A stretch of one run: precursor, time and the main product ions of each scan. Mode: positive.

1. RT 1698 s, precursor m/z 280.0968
TOP: m/z 118.9428	149.0233	179.0000
HIGH: m/z 136.9532	160.9894
MID: m/z 57.0707	90.9482	150.0266	176.9846	180.0025	199.1691	208.8829	226.8934
LOW: m/z 69.0706	71.0862	72.9378	81.0704	83.0861	95.0860	97.1017	109.1015	116.9637	130.9790	148.9908	158.9739	161.9920	177.0048	230.8681

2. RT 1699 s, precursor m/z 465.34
TOP: m/z 227.2005
MID: m/z 133.0860	171.1378	228.2039	361.0256
LOW: m/z 97.1019	109.1017	117.0912	177.1121	244.2634	359.0281	360.0287

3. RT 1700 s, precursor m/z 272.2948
TOP: m/z 57.0707	62.0608	71.0863	272.2944
HIGH: m/z 58.0660	85.1018	90.0555	95.0861	244.2633
MID: m/z 55.0551	67.0550	69.0706	72.0451	81.0705	83.0861	93.0704	97.1017	103.0758	107.0859	109.1015	121.1015	123.1171	135.1170	188.9245	191.0855	226.2527	254.2477	256.2635

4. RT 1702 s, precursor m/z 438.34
TOP: m/z 227.2004
HIGH: m/z 133.0859	228.2038
MID: m/z 177.1120
LOW: m/z 99.1174	117.0914	141.1637	185.1900	283.1747

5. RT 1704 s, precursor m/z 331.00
TOP: m/z 98.9846
MID: m/z 122.0814	174.9921	176.9892	223.0636	225.0427	227.2007
LOW: m/z 71.0863	74.0607	85.1017	224.0639	284.2945	299.0616

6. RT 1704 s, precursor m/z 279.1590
TOP: m/z 118.9428	149.0233	179.0000
HIGH: m/z 136.9532	160.9894
MID: m/z 57.0707	90.9482	150.0266	158.9740	176.9845	180.0026
LOW: m/z 59.0500	69.0707	72.9378	81.0705	89.9405	95.0860	109.1016	116.9475	116.9636	130.9791	131.9871	148.9897	161.9918	177.0046	197.0105	230.8682	235.1689

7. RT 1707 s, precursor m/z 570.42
TOP: m/z 227.2004
HIGH: m/z 133.0860	228.2039
MID: m/z 177.1121
LOW: m/z 185.1899	229.2079

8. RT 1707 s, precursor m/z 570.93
TOP: m/z 227.2003
HIGH: m/z 133.0859	228.2037
MID: m/z 177.1120
LOW: m/z 185.1900	229.2088

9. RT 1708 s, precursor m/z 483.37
TOP: m/z 227.2004
HIGH: m/z 133.0860
MID: m/z 177.1121	184.0734	228.2037
LOW: m/z 104.1073	117.0913	134.0893	141.1638	185.1902	229.2055	425.1375

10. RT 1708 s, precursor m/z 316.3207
TOP: m/z 316.3206
HIGH: m/z 106.0866
MID: m/z 57.0707	70.0659	71.0862	85.1018	88.0763
LOW: m/z 69.0706	81.0703	83.0861	95.0860	107.0905	109.1013	225.0421	298.3097	300.2881

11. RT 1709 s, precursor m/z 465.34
TOP: m/z 227.2005
MID: m/z 133.0860	228.2038
LOW: m/z 117.0913	171.1381	177.1119	360.0304	361.0262

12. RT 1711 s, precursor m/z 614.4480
TOP: m/z 227.2005
HIGH: m/z 89.0603	228.2039
MID: m/z 133.0860
LOW: m/z 57.0707	59.0500	71.0863	85.1018	87.0447	103.0758	229.2067

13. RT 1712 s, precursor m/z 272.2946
TOP: m/z 57.0707	62.0608	71.0863	272.2944
HIGH: m/z 58.0660	69.0706	85.1018	90.0555	95.0861	226.2527	244.2632	256.2631
MID: m/z 55.0551	67.0550	72.0451	81.0705	83.0861	85.0653	93.0704	97.1016	103.0759	107.0859	109.1016	121.1014	123.1172	188.9245	191.0855	254.2478

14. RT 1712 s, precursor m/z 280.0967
TOP: m/z 118.9428	149.0233	179.0000
HIGH: m/z 136.9532	160.9894
MID: m/z 57.0707	90.9482	150.0266	176.9845	180.0025
LOW: m/z 67.0550	69.0706	71.0863	72.9377	81.0704	83.0861	89.9404	95.0860	109.1016	116.9637	130.9791	148.9908	158.9739	161.9920	177.0047	197.0106	226.8933	230.8681

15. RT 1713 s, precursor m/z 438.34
TOP: m/z 227.2004
HIGH: m/z 133.0860	228.2038
MID: m/z 177.1121
LOW: m/z 117.0913	141.1637	185.1900	229.2126	283.1748

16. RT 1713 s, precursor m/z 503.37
TOP: m/z 125.0000
HIGH: m/z 133.0860	169.0260	501.3395
MID: m/z 117.0913	177.1121	213.0521	227.2003	257.0780
LOW: m/z 105.0339	109.1016	113.0601	115.0757	121.0651	121.1015	126.0032	135.0806	135.1169	157.1224	170.0292	175.1336	187.0368	191.1795	231.0627	275.0883	301.1046	313.2732	363.1428

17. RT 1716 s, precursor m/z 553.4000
TOP: m/z 227.2004
MID: m/z 133.0860	171.1380	228.2038
LOW: m/z 177.1122	219.2104

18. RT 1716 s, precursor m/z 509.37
TOP: m/z 227.2004
HIGH: m/z 133.0860
MID: m/z 228.2037
LOW: m/z 107.0860	109.1016	117.0912	121.1014	123.1171	125.0964	135.1168	149.1329	177.1121	219.2110

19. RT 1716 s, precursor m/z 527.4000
TOP: m/z 227.2005
HIGH: m/z 133.0860
MID: m/z 177.1122	228.2040
LOW: m/z 117.0913	134.0897

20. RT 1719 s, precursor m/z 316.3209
TOP: m/z 106.0866	316.3207
HIGH: m/z 88.0763
MID: m/z 57.0707	70.0659	71.0863	85.1018
LOW: m/z 95.0863	107.0900	225.0426	298.3098

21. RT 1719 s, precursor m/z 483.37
TOP: m/z 133.0859	227.2003
MID: m/z 117.0913	177.1121	228.2037
LOW: m/z 104.1072	134.0893	141.1636	184.0732	185.1896	229.2045	425.1365

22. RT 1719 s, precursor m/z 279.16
TOP: m/z 149.0233	179.0000
HIGH: m/z 160.9894
MID: m/z 118.9428	136.9532	150.0266	176.9847	180.0025
LOW: m/z 81.0705	90.9482	95.0860	129.0547	158.9739	158.9944	161.9918	177.0049	197.0105	219.0480	226.8933	230.8681

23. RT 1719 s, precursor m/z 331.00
TOP: m/z 98.9846
MID: m/z 122.0814	174.9921	223.0635	227.2003
LOW: m/z 71.0863	74.0607	176.9890	224.0644	225.0425	284.2942	299.0614

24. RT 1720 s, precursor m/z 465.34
TOP: m/z 227.2005
HIGH: m/z 133.0860
MID: m/z 228.2038
LOW: m/z 117.0912	171.1379	177.1121	361.0264

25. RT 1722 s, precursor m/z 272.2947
TOP: m/z 57.0707	62.0608	71.0863	226.2527	272.2943
HIGH: m/z 58.0660	69.0706	81.0705	83.0861	85.1018	90.0555	95.0861	109.1015	244.2632
MID: m/z 55.0551	67.0550	72.0451	88.0762	92.0711	97.1017	103.0758	107.0859	121.1013	123.1170	135.1168	191.0855	254.2475	256.2633

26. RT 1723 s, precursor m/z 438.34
TOP: m/z 133.0860	227.2004
HIGH: m/z 228.2038
MID: m/z 177.1120
LOW: m/z 117.0913	141.1637	185.1896	229.2133	239.1492	283.1750

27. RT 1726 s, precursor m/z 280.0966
TOP: m/z 118.9428	149.0233	179.0001
HIGH: m/z 136.9532	160.9895
MID: m/z 57.0707	90.9482	150.0266	176.9846	180.0025
LOW: m/z 69.0706	71.0863	72.9378	81.0705	83.0861	95.0861	109.1015	116.9475	116.9636	130.9792	131.9871	148.9899	158.9739	161.9921	177.0048	197.0107	226.8934	230.8682

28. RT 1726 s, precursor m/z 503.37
TOP: m/z 125.0000
HIGH: m/z 133.0860	169.0259	501.3391
MID: m/z 117.0912	177.1124	213.0518	227.2005	257.0786
LOW: m/z 109.1016	113.0599	115.0756	121.0654	121.1014	126.0035	134.0893	135.1168	149.1327	165.0909	170.0294	175.1330	187.0365	191.1792	231.0627	275.0882	301.1035	313.2734	363.1410

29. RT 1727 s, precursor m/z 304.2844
TOP: m/z 111.0444	157.0859
HIGH: m/z 71.0863	101.0601	111.1171	129.0547	129.0911	256.2632	304.2840
MID: m/z 57.0707	69.0706	74.0607	83.0497	111.0807	112.0476	113.0600	122.0814	158.0893	175.0964	227.2002
LOW: m/z 55.0550	56.0503	58.0660	85.1017	88.0762	96.0813	112.1204	257.2666

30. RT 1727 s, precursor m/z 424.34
TOP: m/z 89.0603
HIGH: m/z 133.0860	227.2003
MID: m/z 90.0636	149.0233	177.1122	228.2038
LOW: m/z 95.0861	97.1018	99.1174	103.0759	109.1016	117.0913	134.0894

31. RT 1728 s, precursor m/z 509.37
TOP: m/z 227.2002
HIGH: m/z 133.0859
MID: m/z 228.2036
LOW: m/z 109.1014	117.0913	177.1119

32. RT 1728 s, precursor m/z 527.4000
TOP: m/z 133.0860	227.2004
MID: m/z 117.0912	177.1121	228.2038
LOW: m/z 134.0894	141.1636	185.1899	229.2128

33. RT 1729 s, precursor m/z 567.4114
TOP: m/z 227.2004
HIGH: m/z 228.2038
MID: m/z 89.0603	133.0861
LOW: m/z 87.0446	103.0758	117.0914	229.2065

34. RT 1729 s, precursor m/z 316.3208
TOP: m/z 106.0866	316.3207
HIGH: m/z 88.0763
MID: m/z 57.0707	70.0659	71.0863	85.1017
LOW: m/z 89.0796	107.0903	298.3095

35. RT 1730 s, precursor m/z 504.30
TOP: m/z 125.0000
HIGH: m/z 133.0860	169.0259
MID: m/z 109.1012	117.0912	177.1122	184.0730	191.1795	213.0515	227.2004	502.3416
LOW: m/z 105.0700	111.1168	113.0599	115.0756	121.0648	121.1012	135.1166	149.1322	231.0629	257.0777	275.0885

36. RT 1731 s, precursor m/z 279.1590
TOP: m/z 118.9429	149.0233	179.0001
HIGH: m/z 136.9532	160.9895
MID: m/z 57.0707	90.9482	150.0266	176.9847	180.0024
LOW: m/z 69.0707	72.9378	74.9534	81.0705	89.9404	95.0860	116.9476	116.9637	130.9792	131.9870	148.9910	158.9740	158.9940	161.9918	177.0049	197.0108	226.8934	230.8683

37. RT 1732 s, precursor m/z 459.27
TOP: m/z 125.0000
HIGH: m/z 133.0861	169.0261
MID: m/z 98.9845	213.0520	227.2003	319.1148	457.3145
LOW: m/z 97.1017	107.0858	109.1017	117.0913	121.0651	121.1012	134.0893	135.1168	141.1636	165.0911	170.0297	177.1125	187.0362	228.2047	231.0624	236.1492	257.0782	275.0890	442.3508	459.2726

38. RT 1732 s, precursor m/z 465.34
TOP: m/z 133.0860	227.2003
MID: m/z 117.0913	177.1120	228.2037
LOW: m/z 97.1017	99.1174	141.1639	171.1374

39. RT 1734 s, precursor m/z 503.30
TOP: m/z 125.0000
HIGH: m/z 133.0860	169.0260	501.3393
MID: m/z 117.0912	177.1120	213.0522	227.2003	257.0780
LOW: m/z 105.0338	107.0857	109.1017	111.1171	113.0598	115.0756	121.0651	121.1015	123.1169	126.0033	135.1166	149.1325	165.0909	187.0364	191.1794	231.0630	313.2735	354.9847	363.1405

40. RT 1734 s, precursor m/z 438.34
TOP: m/z 133.0860	227.2004
HIGH: m/z 228.2038
MID: m/z 141.1637	177.1122
LOW: m/z 97.1016	99.1174	117.0912	151.0962	185.1902	195.1225	229.2175	239.1479	283.1749

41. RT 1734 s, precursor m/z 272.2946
TOP: m/z 57.0707	62.0608	71.0863	272.2944
HIGH: m/z 69.0706	85.1018	90.0555	95.0860	191.0855	244.2633
MID: m/z 55.0551	58.0660	67.0550	72.0451	81.0704	83.0862	89.0603	93.0704	97.1017	103.0758	107.0859	109.1015	121.1013	123.1171	135.1169	188.9245	226.2527	254.2478

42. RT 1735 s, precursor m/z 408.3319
TOP: m/z 227.2003
MID: m/z 149.0233	228.2038
LOW: m/z 57.0707	59.0500	71.0863	89.0602	95.0860	103.0757

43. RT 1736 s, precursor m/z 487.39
TOP: m/z 133.0860
HIGH: m/z 134.0892
MID: m/z 117.0912	135.0908	177.1120	178.1153
LOW: m/z 118.0946	141.1635	186.1935

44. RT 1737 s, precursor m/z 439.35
TOP: m/z 133.0860	227.2004
HIGH: m/z 177.1121
MID: m/z 117.0913	134.0892	141.1637	185.1900	228.2040	283.1741
LOW: m/z 97.1016	99.1172	195.1230	229.2148	239.1489

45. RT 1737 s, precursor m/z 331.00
TOP: m/z 98.9846
MID: m/z 122.0814	174.9921	176.9891	223.0635	227.2003
LOW: m/z 71.0863	74.0607	85.1017	225.0428	284.2946

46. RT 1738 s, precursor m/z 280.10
TOP: m/z 149.0233	179.0001
HIGH: m/z 160.9895
MID: m/z 118.9428	136.9532	150.0266	180.0026
LOW: m/z 72.9378	90.9483	95.0860	116.9637	131.9872	148.9899	158.9739	161.9921	176.9846	177.0049	197.0109	219.0478	226.8934	230.8681

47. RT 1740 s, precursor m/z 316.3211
TOP: m/z 316.3207
HIGH: m/z 106.0867
MID: m/z 57.0707	70.0659	71.0862	85.1018	88.0763
LOW: m/z 107.0900	298.3109

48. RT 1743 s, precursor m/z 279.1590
TOP: m/z 149.0233	179.0001
HIGH: m/z 118.9429	136.9532	160.9895
MID: m/z 57.0707	150.0266	176.9845
LOW: m/z 72.9378	81.0705	90.9482	95.0860	130.9792	148.9899	158.9739	177.0048	180.0026	197.0106	208.8831	226.8934	230.8682

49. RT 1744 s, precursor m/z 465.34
TOP: m/z 227.2003
HIGH: m/z 133.0860
MID: m/z 228.2037
LOW: m/z 117.0911	171.1378	177.1122

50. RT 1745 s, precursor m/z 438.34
TOP: m/z 133.0859	227.2002
HIGH: m/z 177.1120
MID: m/z 117.0912	141.1637	185.1902	228.2037	229.2166	283.1746
LOW: m/z 97.1016	99.1173	151.0962	195.1224	239.1489

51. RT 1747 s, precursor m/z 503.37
TOP: m/z 124.9999	169.0260
HIGH: m/z 133.0860	227.2005	501.3390
MID: m/z 115.0756	117.0912	177.1118	213.0523	257.0782
LOW: m/z 105.0339	107.0858	109.1014	111.1170	113.0599	121.0648	121.1011	130.1590	135.1169	157.1226	165.0911	191.1794	228.2029	231.0625	275.0891	291.2304	313.2729	363.1418

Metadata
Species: Theonella swinhoei
Mass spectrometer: Q Exactive
Preparation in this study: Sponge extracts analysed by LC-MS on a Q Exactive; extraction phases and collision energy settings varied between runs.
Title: Theonella swinhoei (white chemotype)
